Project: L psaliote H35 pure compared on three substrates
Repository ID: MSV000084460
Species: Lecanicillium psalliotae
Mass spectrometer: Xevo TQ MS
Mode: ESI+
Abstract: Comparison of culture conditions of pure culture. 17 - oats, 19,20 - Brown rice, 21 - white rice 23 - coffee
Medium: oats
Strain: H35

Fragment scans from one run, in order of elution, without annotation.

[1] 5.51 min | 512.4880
m/z (Th): 170.1549; 171.1572; 326.3051; 494.4677; 495.4543; 512.4819
intensity: 11; 1; 1; 1; 1; 100

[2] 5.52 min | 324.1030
m/z (Th): 95.0868; 215.8894; 216.8900; 217.8894; 241.0542; 243.0527; 243.8836; 261.1663; 269.1325; 277.1419; 283.1500; 285.0559; 307.1819; 307.2673
intensity: 33; 79; 65; 47; 67; 36; 44; 44; 57; 54; 100; 34; 33; 63

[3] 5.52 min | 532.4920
m/z (Th): 127.1113; 184.1707; 185.1732; 206.1533; 241.1642; 274.0816; 293.1085; 319.1873; 353.1457; 513.1945; 515.4521; 516.4521; 519.4544; 532.4845
intensity: 1; 13; 2; 1; 1; 1; 1; 1; 1; 1; 1; 1; 1; 100

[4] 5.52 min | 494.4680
m/z (Th): 170.1533; 184.0648; 184.0762; 184.1706; 185.1757; 255.2489; 272.2650; 294.2797; 312.1914; 326.3070; 349.1783; 477.4359; 494.4678
intensity: 1; 1; 1; 9; 1; 1; 1; 2; 1; 1; 1; 2; 100

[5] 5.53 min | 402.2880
m/z (Th): 122.0689; 127.0784; 283.2664; 317.2094; 319.2151; 347.1252; 347.1401; 361.0822; 361.1451; 363.1212; 364.1529; 365.1412; 383.3286; 385.2664
intensity: 100; 24; 89; 36; 33; 25; 27; 32; 44; 56; 44; 95; 42; 29

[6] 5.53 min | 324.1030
m/z (Th): 95.0875; 215.8952; 238.1328; 241.0491; 243.8845; 249.9846; 266.1154; 282.0804; 283.1065; 284.2936; 285.0906; 307.1831; 307.2661; 309.2796
intensity: 55; 37; 71; 72; 31; 28; 48; 35; 64; 62; 40; 45; 100; 49

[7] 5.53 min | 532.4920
m/z (Th): 147.1188; 182.1664; 184.1691; 187.0701; 205.1049; 223.0308; 227.1337; 291.2068; 351.2133; 449.2706; 495.3033; 514.3406; 515.4637; 526.2296
intensity: 9; 10; 100; 15; 11; 9; 11; 22; 11; 13; 24; 12; 17; 11

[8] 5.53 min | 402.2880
m/z (Th): 81.0474; 95.0883; 107.0871; 122.0735; 131.0832; 197.1385; 261.2252; 283.2686; 327.3582; 341.2480; 355.2017; 361.1840; 363.1221; 365.1413
intensity: 23; 50; 22; 63; 29; 28; 29; 37; 24; 22; 44; 29; 64; 100

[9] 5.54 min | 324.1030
m/z (Th): 166.1276; 177.1602; 199.0852; 217.8943; 241.0525; 266.1765; 268.0059; 268.9723; 271.1303; 284.2940; 284.3101; 295.0915; 309.2778; 310.2793
intensity: 12; 16; 12; 25; 20; 12; 12; 12; 13; 35; 19; 22; 100; 31

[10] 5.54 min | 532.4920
m/z (Th): 81.0703; 83.0888; 163.0399; 179.1007; 184.1679; 195.1220; 244.0774; 359.1670; 494.2047; 495.3034; 514.3268; 515.2902; 515.3356; 515.5185
intensity: 24; 28; 25; 22; 100; 21; 27; 48; 33; 23; 29; 39; 29; 30

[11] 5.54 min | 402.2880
m/z (Th): 81.0442; 197.1330; 258.1002; 283.2625; 301.2018; 312.1765; 320.2221; 346.1445; 363.1288; 364.1400; 384.2379; 384.2733; 386.2688; 387.2981
intensity: 89; 74; 61; 100; 44; 82; 64; 66; 52; 52; 44; 52; 94; 44

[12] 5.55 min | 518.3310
m/z (Th): 113.0925; 123.0782; 170.1536; 180.1376; 184.0735; 241.2355; 264.1622; 275.2005; 277.2201; 359.1747; 457.2957; 458.2997; 503.3159; 504.3114
intensity: 12; 13; 89; 13; 100; 16; 13; 16; 12; 19; 19; 19; 13; 16

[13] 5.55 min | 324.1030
m/z (Th): 157.0990; 209.1126; 215.8864; 223.0422; 243.8891; 266.1216; 280.0609; 284.3011; 300.1566; 301.2520; 307.1943; 307.2639; 309.2359; 309.2789
intensity: 11; 8; 8; 13; 9; 10; 9; 9; 10; 9; 16; 15; 13; 100

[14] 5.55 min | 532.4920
m/z (Th): 85.0370; 163.0380; 184.1209; 184.1708; 318.7972; 351.2639; 363.2075; 368.2431; 369.1396; 474.2641; 479.2817; 485.2924; 514.4555; 515.2812
intensity: 25; 44; 62; 100; 32; 24; 52; 28; 33; 26; 25; 24; 25; 46

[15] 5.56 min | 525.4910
m/z (Th): 182.1542; 183.1574; 326.3065; 400.3867; 506.4680; 507.4547; 508.4521
intensity: 100; 9; 10; 4; 4; 15; 6

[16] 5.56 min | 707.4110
m/z (Th): 122.0416; 184.0742; 233.0833; 263.2428; 340.3245; 394.1808; 412.2170; 573.2617; 574.2610; 575.2423; 578.2766; 691.4553; 693.1512; 707.4214
intensity: 32; 54; 33; 33; 39; 31; 23; 100; 37; 78; 32; 29; 25; 49

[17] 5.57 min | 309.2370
m/z (Th): 109.1001; 167.0594; 202.1144; 227.0384; 228.0390; 229.0372; 245.0476; 293.1366
intensity: 19; 38; 13; 100; 22; 17; 13; 12

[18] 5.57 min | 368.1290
m/z (Th): 81.0711; 105.0691; 116.1103; 121.1027; 135.1145; 259.2083; 277.2161; 283.2639; 316.2112; 328.1461; 329.1545; 340.3231; 350.2196; 351.2429
intensity: 24; 21; 20; 35; 30; 22; 100; 52; 42; 38; 27; 80; 25; 36

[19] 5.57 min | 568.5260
m/z (Th): 95.0835; 97.0999; 186.1480; 200.1635; 231.1346; 295.1455; 335.1807; 390.2891; 390.3109; 408.2989; 408.3162; 550.4921; 551.4613; 551.4910
intensity: 17; 13; 46; 100; 15; 15; 11; 18; 18; 34; 33; 21; 13; 14

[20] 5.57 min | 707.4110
m/z (Th): 339.2452; 340.2463; 352.2888; 361.0345; 394.1927; 537.0516; 564.1888; 565.2759; 565.3112; 573.2591; 624.7873; 672.0579; 691.4493; 707.4160
intensity: 100; 25; 16; 19; 19; 13; 17; 26; 14; 14; 15; 23; 14; 33

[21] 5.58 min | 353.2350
m/z (Th): 102.0886; 107.0872; 135.1176; 149.1367; 160.1281; 163.1495; 243.2114; 261.2218; 262.2231; 279.2244; 279.2412; 297.1610; 315.0452; 337.2101
intensity: 14; 20; 21; 13; 12; 23; 20; 100; 23; 24; 15; 12; 30; 36

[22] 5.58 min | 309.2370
m/z (Th): 95.0843; 109.1025; 121.0303; 179.0237; 195.0609; 210.0391; 227.0338; 229.0335; 239.1414; 268.9171; 270.0771; 282.0895; 291.1914; 293.1895
intensity: 12; 23; 12; 12; 13; 18; 100; 53; 12; 12; 25; 14; 18; 18

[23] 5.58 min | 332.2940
m/z (Th): 229.0329; 234.9716; 235.1679; 240.2670; 241.2764; 243.2110; 249.0445; 251.0710; 252.0683; 261.2145; 290.0975; 291.1019; 315.0474; 317.0467
intensity: 10; 7; 9; 17; 6; 6; 9; 100; 10; 7; 6; 7; 8; 24

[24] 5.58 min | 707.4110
m/z (Th): 127.9564; 184.0692; 309.0924; 339.2486; 351.0690; 355.2204; 366.0031; 393.1702; 394.1894; 449.0256; 481.9178; 482.0777; 650.1284; 691.4230
intensity: 28; 52; 21; 100; 23; 73; 30; 23; 25; 22; 30; 42; 21; 27

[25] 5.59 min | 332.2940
m/z (Th): 91.0546; 240.2695; 241.2731; 249.0799; 251.0733; 252.0716; 260.9825; 291.1023; 293.1250; 297.0366; 307.1473; 316.2446; 317.0417; 317.0521
intensity: 5; 23; 4; 5; 100; 13; 5; 4; 5; 4; 5; 9; 10; 5

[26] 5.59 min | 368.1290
m/z (Th): 278.2199; 284.1438; 326.1875; 327.0788; 327.1387; 327.1610; 328.1407; 329.1561; 330.1531; 331.1709; 350.2112; 351.2089; 351.2524; 355.2180
intensity: 17; 29; 58; 18; 19; 27; 19; 71; 27; 100; 33; 20; 26; 20

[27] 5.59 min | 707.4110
m/z (Th): 184.0791; 185.0746; 339.2525; 355.2122; 365.1971; 394.1097; 425.2026; 445.1982; 579.5086; 637.3263; 645.1351; 663.1526; 690.3473; 704.3646
intensity: 53; 28; 79; 35; 26; 42; 100; 45; 30; 33; 27; 29; 56; 29

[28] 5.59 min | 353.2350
m/z (Th): 149.1383; 159.1205; 193.1302; 213.0402; 225.0795; 233.2258; 261.2220; 279.2361; 315.0517; 315.1526; 321.1722; 326.3144; 337.2079; 338.2056
intensity: 51; 18; 14; 19; 17; 18; 100; 29; 16; 16; 25; 14; 32; 18

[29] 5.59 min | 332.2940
m/z (Th): 128.0706; 145.1034; 206.0409; 240.2681; 249.0555; 251.0731; 252.0618; 252.0797; 253.0780; 272.0962; 291.1038; 293.1207; 297.0334; 317.0534
intensity: 4; 6; 7; 19; 8; 100; 4; 14; 7; 4; 4; 8; 5; 5

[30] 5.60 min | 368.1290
m/z (Th): 171.0078; 178.0392; 210.0758; 224.0813; 283.0741; 285.0615; 287.0786; 326.1933; 327.1382; 327.1998; 328.1486; 329.1539; 330.1626; 331.1732
intensity: 18; 19; 14; 20; 12; 18; 15; 25; 56; 13; 20; 93; 28; 100
